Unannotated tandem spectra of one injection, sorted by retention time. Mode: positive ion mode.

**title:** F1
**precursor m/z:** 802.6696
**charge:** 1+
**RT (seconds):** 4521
idx;Ion m/z;Height
1;784.875;54
2;184.007;999

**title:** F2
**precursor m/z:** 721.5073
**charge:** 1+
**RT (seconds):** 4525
idx;Ion m/z;Height
1;704.325;75
2;703.334;487
3;692.002;38
4;685.741;35
5;679.629;34
6;678.615;41
7;675.364;76
8;663.324;67
9;661.587;89
10;648.646;67
11;647.396;36
12;608.824;44
13;604.494;33
14;595.191;138
15;592.998;53
16;590.356;34
17;580.440;50
18;574.609;47
19;551.572;58
20;533.608;37
21;467.435;33
22;465.348;52
23;433.800;39
24;359.167;68
25;269.084;113
26;251.111;34
27;185.017;47
28;183.987;999

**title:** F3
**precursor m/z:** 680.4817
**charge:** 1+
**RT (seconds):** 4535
idx;Ion m/z;Height
1;672.050;64
2;664.334;75
3;663.450;701
4;662.481;999
5;652.502;89
6;647.759;116
7;644.286;84
8;624.633;396
9;623.916;143
10;622.116;104
11;621.026;52
12;620.413;179
13;603.570;65
14;602.624;46
15;591.404;47
16;577.765;63
17;568.069;68
18;523.286;51
19;512.512;47
20;502.195;78
21;404.998;51
22;364.263;65
23;353.071;52
24;343.097;54
25;332.177;54
26;292.145;47
27;267.178;70
28;250.931;55

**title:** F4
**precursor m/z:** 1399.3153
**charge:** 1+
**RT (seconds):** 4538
idx;Ion m/z;Height
1;1399.326;522
2;1383.528;999
3;1382.645;534
4;1365.249;106
5;1341.977;66
6;1327.394;74
7;1301.724;74
8;1148.077;97
9;1082.201;91
10;1055.584;156
11;907.146;57
12;838.386;61
13;824.298;53
14;743.440;101
15;680.623;93
16;641.470;60
17;608.184;71
18;541.598;101
19;517.320;53
20;513.554;69
21;504.693;73
22;484.862;107
23;454.272;84
24;449.537;55
25;415.800;92
26;397.444;63
27;395.432;54
28;341.416;92

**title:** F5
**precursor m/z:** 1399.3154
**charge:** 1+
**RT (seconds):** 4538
idx;Ion m/z;Height
1;1382.450;999
2;1381.254;388
3;1365.244;295
4;1347.743;414
5;1339.310;713
6;1323.376;795
7;1300.504;512
8;1282.840;348
9;1164.098;345
10;1146.982;429
11;1122.070;626
12;1054.028;356
13;983.690;412
14;931.937;395
15;817.945;409
16;792.050;311
17;781.769;440
18;767.768;809
19;756.117;351
20;731.846;457
21;701.280;656
22;681.766;375
23;599.625;538
24;551.804;430
25;549.765;335
26;519.590;482
27;477.759;443
28;395.447;671

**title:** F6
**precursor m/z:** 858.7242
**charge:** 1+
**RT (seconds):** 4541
idx;Ion m/z;Height
1;841.550;194
2;840.687;158
3;717.782;33
4;186.064;66
5;185.054;203
6;183.980;999

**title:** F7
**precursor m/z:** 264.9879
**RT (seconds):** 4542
idx;Ion m/z;Height
1;264.987;576
2;247.972;42
3;241.988;42
4;224.979;194
5;223.978;481
6;222.977;999
7;221.993;87

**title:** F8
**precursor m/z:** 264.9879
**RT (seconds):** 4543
idx;Ion m/z;Height
1;248.203;179
2;247.165;999
3;246.130;209
4;237.211;95
5;236.066;115
6;223.264;74
7;222.225;43
8;221.203;62
9;219.252;82
10;209.130;33
11;207.235;100
12;206.121;93
13;205.048;184
14;193.168;94
15;163.120;104
16;151.109;39
17;135.159;35
18;123.045;43
19;109.084;36
20;101.121;34

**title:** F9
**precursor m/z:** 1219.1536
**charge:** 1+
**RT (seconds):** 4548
idx;Ion m/z;Height
1;1209.742;159
2;1202.440;102
3;1201.336;999
4;1186.264;45
5;1179.837;136
6;1177.314;75
7;1176.400;99
8;1175.137;115
9;1170.983;92
10;1165.089;62
11;1162.357;95
12;1159.090;160
13;1107.229;252
14;1105.464;218
15;1087.414;135
16;1085.580;75
17;1073.679;189
18;1045.075;110
19;991.141;110
20;920.298;127
21;918.027;770
22;892.704;101
23;878.877;53
24;840.716;117
25;739.219;246
26;599.477;54
27;572.357;109
28;414.083;69

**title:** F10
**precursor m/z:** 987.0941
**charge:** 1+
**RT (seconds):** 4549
idx;Ion m/z;Height
1;970.752;141
2;970.082;697
3;969.127;387
4;968.426;109
5;956.323;91
6;951.778;183
7;951.004;139
8;945.163;106
9;944.330;77
10;928.178;102
11;926.973;87
12;926.043;98
13;902.089;72
14;874.954;76
15;853.819;93
16;824.531;80
17;715.775;91
18;713.660;214
19;687.755;999
20;685.786;100
21;659.898;172
22;632.695;100
23;625.501;80
24;605.681;102
25;603.587;352
26;577.505;77
27;575.627;98
28;390.213;76

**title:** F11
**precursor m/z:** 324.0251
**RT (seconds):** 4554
idx;Ion m/z;Height
1;307.143;70
2;306.290;195
3;305.304;98
4;287.351;39
5;282.291;52
6;266.142;53
7;264.979;589
8;264.002;999

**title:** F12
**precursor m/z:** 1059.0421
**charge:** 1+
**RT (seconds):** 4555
idx;Ion m/z;Height
1;1046.986;441
2;1040.983;999
3;1033.145;111
4;1026.682;83
5;1025.670;260
6;1022.655;277
7;1014.910;272
8;1014.143;441
9;1012.855;379
10;1010.099;349
11;998.665;232
12;995.922;264
13;918.823;244
14;897.685;279
15;788.729;370
16;654.826;182
17;554.982;76
18;544.281;192
19;469.285;468
20;462.399;351
21;426.040;343
22;389.806;129

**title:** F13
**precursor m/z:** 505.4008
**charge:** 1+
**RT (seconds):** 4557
idx;Ion m/z;Height
1;497.055;79
2;496.336;77
3;489.487;45
4;488.469;401
5;487.597;999
6;484.263;50
7;475.342;78
8;470.442;87
9;469.343;80
10;463.416;53
11;460.414;50
12;459.503;52
13;447.230;190
14;446.198;73
15;445.283;125
16;443.349;36
17;441.806;46
18;429.314;46
19;428.318;37
20;419.291;35
21;412.137;35
22;411.358;125
23;393.304;34
24;379.102;62
25;377.399;38
26;351.304;38
27;265.270;34
28;261.316;34

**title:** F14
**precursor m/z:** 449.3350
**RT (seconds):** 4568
idx;Ion m/z;Height
1;440.083;104
2;433.185;86
3;432.377;236
4;431.390;999
5;406.262;80
6;405.130;68
7;403.453;43
8;392.296;108
9;391.220;300
10;390.419;99
11;388.855;246
12;377.140;74
13;371.122;46
14;364.152;67
15;359.347;43
16;351.016;48
17;346.895;67
18;334.150;44
19;327.355;93
20;317.329;47
21;309.280;80
22;308.302;57
23;291.194;253
24;290.195;186
25;289.323;146
26;215.273;48
27;142.180;105
28;109.123;45

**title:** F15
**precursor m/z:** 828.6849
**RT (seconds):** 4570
idx;Ion m/z;Height
1;811.645;135
2;810.518;99
3;795.173;31
4;769.757;48
5;768.845;86
6;687.803;31
7;572.686;58
8;183.991;999

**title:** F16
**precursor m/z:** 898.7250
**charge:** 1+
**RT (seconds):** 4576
idx;Ion m/z;Height
1;882.456;30
2;881.585;999
3;880.168;158
4;872.140;33
5;870.129;34
6;868.012;34
7;866.550;80
8;863.608;42
9;855.627;42
10;840.985;68
11;840.154;67
12;817.190;31
13;813.610;39
14;786.903;63
15;739.449;30
16;720.964;43
17;671.497;31
18;625.821;34
19;603.600;46
20;601.611;170
21;599.615;198
22;577.624;117
23;183.999;658

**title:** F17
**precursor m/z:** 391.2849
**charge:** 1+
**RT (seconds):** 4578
idx;Ion m/z;Height
1;373.316;52
2;279.102;999
3;261.096;273
4;260.310;41
5;166.990;189
6;148.991;902
7;113.110;304
8;71.099;89

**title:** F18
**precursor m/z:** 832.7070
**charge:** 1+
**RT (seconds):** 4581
idx;Ion m/z;Height
1;815.636;166
2;814.693;108
3;775.028;47
4;774.088;37
5;772.721;101
6;770.865;31
7;690.935;72
8;608.701;34
9;521.541;33
10;464.440;31
11;355.153;106
12;281.077;40
13;186.088;109
14;185.092;202
15;184.014;999

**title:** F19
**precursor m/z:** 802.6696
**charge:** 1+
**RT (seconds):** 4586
idx;Ion m/z;Height
1;785.434;38
2;784.381;38
3;184.030;999

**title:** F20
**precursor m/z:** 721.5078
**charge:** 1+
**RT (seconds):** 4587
idx;Ion m/z;Height
1;714.560;44
2;711.981;78
3;703.954;182
4;703.195;451
5;689.444;72
6;686.563;59
7;685.591;131
8;678.507;44
9;677.601;74
10;663.539;43
11;661.033;114
12;643.622;57
13;619.674;65
14;618.686;51
15;604.878;59
16;595.526;127
17;594.424;96
18;593.712;73
19;580.823;58
20;551.469;71
21;520.904;97
22;517.472;48
23;493.430;48
24;469.309;43
25;437.288;41
26;298.200;42
27;185.112;151
28;183.996;999

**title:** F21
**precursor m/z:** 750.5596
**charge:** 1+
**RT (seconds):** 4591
idx;Ion m/z;Height
1;400.996;138
2;399.996;60
3;398.996;59
4;387.290;78
5;361.271;39
6;207.967;31
7;186.078;60
8;185.077;184
9;184.073;999

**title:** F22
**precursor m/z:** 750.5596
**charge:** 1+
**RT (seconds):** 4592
idx;Ion m/z;Height
1;733.566;173
2;732.636;615
3;731.814;541
4;725.784;82
5;718.783;116
6;714.363;223
7;707.634;161
8;705.155;97
9;693.023;187
10;692.028;618
11;690.622;284
12;688.391;119
13;665.391;80
14;663.511;130
15;662.271;76
16;644.390;66
17;628.819;68
18;609.736;91
19;565.796;126
20;513.233;80
21;473.379;103
22;392.402;92
23;390.337;460
24;387.446;247
25;364.390;470
26;361.367;84
27;185.100;152
28;184.039;999

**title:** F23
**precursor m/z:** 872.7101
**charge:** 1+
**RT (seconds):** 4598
idx;Ion m/z;Height
1;864.382;45
2;856.370;34
3;855.726;442
4;854.762;301
5;851.236;40
6;844.954;41
7;840.673;45
8;840.047;37
9;837.259;67
10;836.008;70
11;829.691;34
12;814.765;37
13;812.476;30
14;763.686;32
15;760.871;37
16;760.234;41
17;748.801;66
18;723.577;57
19;687.832;70
20;616.566;40
21;609.341;33
22;601.529;89
23;599.552;94
24;573.548;43
25;563.735;32
26;184.932;46
27;183.964;999

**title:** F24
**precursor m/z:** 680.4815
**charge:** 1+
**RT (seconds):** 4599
idx;Ion m/z;Height
1;671.781;124
2;664.985;74
3;663.519;992
4;662.460;999
5;658.051;114
6;652.438;106
7;651.500;86
8;648.312;61
9;645.380;169
10;644.391;114
11;624.504;339
12;622.444;118
13;620.166;190
14;608.596;171
15;606.527;119
16;603.423;194
17;584.265;80
18;568.444;83
19;562.383;98
20;548.321;111
21;512.582;79
22;466.665;142
23;441.356;84
24;406.279;62
25;325.250;69
26;316.368;74
27;310.362;72
28;267.192;60

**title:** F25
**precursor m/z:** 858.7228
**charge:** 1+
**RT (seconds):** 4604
idx;Ion m/z;Height
1;841.526;221
2;840.698;91
3;717.774;69
4;600.484;48
5;185.987;94
6;184.977;160
7;184.011;999

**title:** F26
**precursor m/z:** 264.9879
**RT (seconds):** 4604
idx;Ion m/z;Height
1;264.987;492
2;247.972;38
3;241.988;33
4;224.979;246
5;223.978;554
6;222.976;999
7;221.992;81

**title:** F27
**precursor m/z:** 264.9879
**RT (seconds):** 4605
idx;Ion m/z;Height
1;248.108;221
2;247.259;999
3;236.248;61
4;233.040;31
5;223.047;195
6;221.922;55
7;220.127;57
8;219.211;65
9;209.078;136
10;207.166;140
11;205.114;133
12;204.180;38
13;195.092;59
14;187.091;41
15;186.095;35
16;183.009;51
17;181.950;33
18;181.081;71
19;177.139;62
20;175.160;64
21;167.111;113
22;165.154;63
23;161.091;46
24;153.136;44
25;149.084;54
26;135.128;51
27;123.041;67
28;80.919;38

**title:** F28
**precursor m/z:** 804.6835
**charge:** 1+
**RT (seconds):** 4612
idx;Ion m/z;Height
1;786.901;43
2;591.493;66
3;185.080;60
4;184.004;999

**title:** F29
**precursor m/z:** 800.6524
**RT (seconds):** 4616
idx;Ion m/z;Height
1;783.768;44
2;782.699;588
3;781.947;47
4;780.142;76
5;768.925;38
6;765.889;57
7;764.914;42
8;757.654;130
9;756.751;44
10;754.469;38
11;742.688;31
12;741.609;178
13;739.082;31
14;679.535;37
15;676.562;31
16;659.812;124
17;593.570;44
18;582.429;37
19;560.376;42
20;548.519;53
21;544.617;35
22;543.403;31
23;532.547;49
24;508.529;43
25;407.750;33
26;183.945;999

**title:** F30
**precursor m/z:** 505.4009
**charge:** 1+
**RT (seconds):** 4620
idx;Ion m/z;Height
1;496.703;342
2;488.977;33
3;488.374;386
4;487.405;999
5;478.235;43
6;473.475;62
7;470.462;62
8;469.473;116
9;459.670;65
10;457.034;34
11;447.256;186
12;446.392;47
13;445.340;245
14;444.380;38
15;443.318;37
16;429.230;95
17;428.197;74
18;423.143;39
19;418.229;37
20;417.314;78
21;393.253;54
22;379.340;36
23;319.347;35
24;303.120;34
25;276.993;32

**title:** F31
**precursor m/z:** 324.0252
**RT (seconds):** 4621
idx;Ion m/z;Height
1;307.153;51
2;306.185;297
3;288.902;33
4;282.150;70
5;268.150;47
6;266.128;45
7;264.991;496
8;263.974;999
9;212.207;39

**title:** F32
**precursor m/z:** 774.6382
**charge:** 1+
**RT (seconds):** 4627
idx;Ion m/z;Height
1;765.923;43
2;757.641;46
3;756.606;67
4;731.535;37
5;184.858;36
6;183.987;999

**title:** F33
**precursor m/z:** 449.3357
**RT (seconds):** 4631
idx;Ion m/z;Height
1;433.311;56
2;432.358;285
3;431.365;999
4;421.371;89
5;414.151;48
6;408.240;94
7;407.313;83
8;405.388;80
9;393.220;55
10;392.073;51
11;391.080;238
12;389.901;87
13;389.100;283
14;387.307;44
15;379.435;46
16;371.218;41
17;364.970;136
18;362.421;42
19;349.216;50
20;346.876;46
21;319.239;48
22;314.325;41
23;308.228;46
24;291.204;152
25;290.115;138
26;142.162;132
27;141.105;106
28;123.149;44

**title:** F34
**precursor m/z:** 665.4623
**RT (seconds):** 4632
idx;Ion m/z;Height
1;665.471;169
2;648.537;34
3;609.398;630
4;608.394;118
5;566.881;33
6;553.334;999
7;552.331;385
8;551.326;32
9;497.271;469
10;496.268;353
11;495.268;59
12;296.890;30
13;278.216;31

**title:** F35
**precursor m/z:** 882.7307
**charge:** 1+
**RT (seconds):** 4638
idx;Ion m/z;Height
1;873.403;32
2;864.965;108
3;863.930;53
4;824.889;60
5;823.692;151
6;822.509;30
7;797.730;41
8;783.548;30
9;699.647;40
10;679.363;37
11;626.400;51
12;616.604;77
13;600.622;68
14;599.639;116
15;185.037;52
16;183.988;999

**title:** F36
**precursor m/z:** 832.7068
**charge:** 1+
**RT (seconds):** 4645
idx;Ion m/z;Height
1;815.772;45
2;814.541;146
3;804.833;31
4;772.490;53
5;691.862;30
6;355.001;59
7;186.047;36
8;185.043;203
9;184.001;999

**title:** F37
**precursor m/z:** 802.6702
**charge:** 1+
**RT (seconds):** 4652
idx;Ion m/z;Height
1;785.693;37
2;784.724;57
3;183.992;999

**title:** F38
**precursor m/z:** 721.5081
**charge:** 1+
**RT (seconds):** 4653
idx;Ion m/z;Height
1;712.810;32
2;705.612;80
3;704.571;178
4;703.242;411
5;685.560;62
6;677.318;71
7;664.432;52
8;663.397;70
9;661.372;249
10;649.597;38
11;616.552;34
12;595.491;179
13;594.616;104
14;579.562;53
15;576.451;35
16;545.268;33
17;537.671;41
18;523.717;45
19;511.343;38
20;509.548;50
21;483.586;101
22;444.950;50
23;437.378;32
24;433.284;32
25;329.010;45
26;295.364;49
27;185.009;163
28;184.026;999

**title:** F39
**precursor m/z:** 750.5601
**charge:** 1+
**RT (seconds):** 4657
idx;Ion m/z;Height
1;400.996;206
2;399.995;80
3;398.995;105
4;387.290;89
5;361.273;46
6;186.077;73
7;185.077;212
8;184.073;999
9;95.086;34

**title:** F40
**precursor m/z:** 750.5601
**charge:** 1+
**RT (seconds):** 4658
idx;Ion m/z;Height
1;741.872;91
2;740.991;88
3;733.431;134
4;732.481;733
5;718.077;110
6;714.789;107
7;714.036;79
8;707.546;372
9;692.011;772
10;689.827;135
11;668.535;67
12;663.640;96
13;661.654;70
14;649.251;77
15;618.351;88
16;580.511;81
17;567.508;91
18;537.453;85
19;482.515;60
20;471.393;61
21;390.290;393
22;387.371;62
23;364.345;328
24;328.169;90
25;283.223;60
26;186.225;111
27;185.086;241
28;184.044;999

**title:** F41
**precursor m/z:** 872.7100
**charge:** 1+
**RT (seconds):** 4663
idx;Ion m/z;Height
1;864.042;39
2;856.883;52
3;855.747;253
4;854.644;167
5;849.060;41
6;839.322;30
7;832.049;38
8;829.705;97
9;813.704;119
10;812.918;35
11;812.054;63
12;790.706;31
13;778.491;32
14;726.620;41
15;687.885;49
16;639.368;32
17;601.515;65
18;599.550;150
19;575.673;106
20;504.504;41
21;492.419;34
22;464.421;48
23;184.033;999

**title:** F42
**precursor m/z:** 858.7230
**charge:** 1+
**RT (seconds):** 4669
idx;Ion m/z;Height
1;841.675;117
2;840.773;96
3;826.363;35
4;799.627;31
5;717.822;51
6;675.598;37
7;185.980;144
8;185.015;247
9;184.012;999

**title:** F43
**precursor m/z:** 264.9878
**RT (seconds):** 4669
idx;Ion m/z;Height
1;264.987;493
2;247.972;36
3;224.979;219
4;223.978;529
5;222.977;999
6;221.992;77

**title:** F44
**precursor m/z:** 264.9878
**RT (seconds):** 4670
idx;Ion m/z;Height
1;248.146;43
2;247.179;999
3;246.249;192
4;237.217;83
5;236.247;40
6;229.262;58
7;223.222;49
8;221.180;126
9;220.114;35
10;219.266;122
11;207.148;123
12;205.995;36
13;205.105;238
14;203.165;30
15;195.187;39
16;181.126;137
17;171.086;39
18;163.144;33
19;153.130;54
20;137.102;50
21;133.135;44
22;123.063;40

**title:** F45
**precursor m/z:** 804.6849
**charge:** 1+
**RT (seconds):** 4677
idx;Ion m/z;Height
1;787.481;48
2;786.638;54
3;745.673;39
4;591.524;49
5;184.004;999

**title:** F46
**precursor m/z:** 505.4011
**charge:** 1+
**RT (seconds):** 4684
idx;Ion m/z;Height
1;497.061;91
2;488.435;440
3;487.399;999
4;484.037;64
5;477.239;53
6;470.408;89
7;469.371;163
8;463.325;98
9;462.262;61
10;461.151;31
11;459.470;66
12;457.368;33
13;454.415;39
14;447.209;265
15;445.277;407
16;444.183;30
17;442.311;41
18;429.410;57
19;427.347;30
20;421.237;77
21;420.454;34
22;417.049;69
23;403.334;30
24;393.389;80
25;389.410;33
26;378.255;32

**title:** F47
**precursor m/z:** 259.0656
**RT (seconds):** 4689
idx;Ion m/z;Height
1;242.289;123
2;241.132;999
3;231.231;187
4;230.280;219
5;227.225;45
6;226.228;47
7;220.996;55
8;217.098;532
9;215.121;263
10;214.160;58
11;213.245;188
12;203.172;136
13;201.166;134
14;200.097;72
15;199.136;523
16;198.126;42
17;196.007;49
18;185.154;106
19;177.215;186
20;175.227;85
21;171.045;121
22;163.058;50
23;158.900;67
24;149.127;113
25;147.088;90
26;141.007;65
27;123.034;100
28;121.101;130

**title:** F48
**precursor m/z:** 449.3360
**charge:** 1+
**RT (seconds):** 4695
idx;Ion m/z;Height
1;449.336;999
2;440.455;66
3;433.154;53
4;432.225;161
5;431.331;680
6;421.380;49
7;414.058;24
8;413.386;29
9;408.113;35
10;406.275;31
11;393.145;34
12;392.216;72
13;391.167;219
14;390.229;99
15;388.999;254
16;386.131;30
17;362.133;24
18;321.308;37
19;308.155;24
20;296.151;25
21;291.223;51
22;290.256;99
23;289.189;34
24;263.097;25
25;251.000;25
26;142.188;73
27;141.169;51
28;99.024;29

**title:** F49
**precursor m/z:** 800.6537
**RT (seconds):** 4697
idx;Ion m/z;Height
1;791.597;44
2;783.371;60
3;782.606;162
4;779.566;54
5;771.965;38
6;757.639;52
7;743.166;36
8;742.390;50
9;741.504;112
10;740.527;107
11;627.519;38
12;587.898;34
13;560.347;60
14;421.260;30
15;183.996;999

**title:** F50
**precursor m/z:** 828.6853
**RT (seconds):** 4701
idx;Ion m/z;Height
1;811.602;48
2;810.741;78
3;769.703;90
4;183.968;999

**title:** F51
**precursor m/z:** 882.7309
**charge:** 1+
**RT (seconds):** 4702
idx;Ion m/z;Height
1;865.570;39
2;864.724;82
3;823.738;167
4;822.614;97
5;797.727;58
6;626.599;35
7;600.697;68
8;599.756;136
9;185.056;33
10;184.062;999

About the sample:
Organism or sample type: Homo sapiens
MS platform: LTQ Orbitrap Velos
Method: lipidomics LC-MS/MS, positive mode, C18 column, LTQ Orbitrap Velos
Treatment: mock infection
Material: cultured lung cells, lipid extract
Time: 12 h
Extract: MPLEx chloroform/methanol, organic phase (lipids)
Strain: Calu-3
Study: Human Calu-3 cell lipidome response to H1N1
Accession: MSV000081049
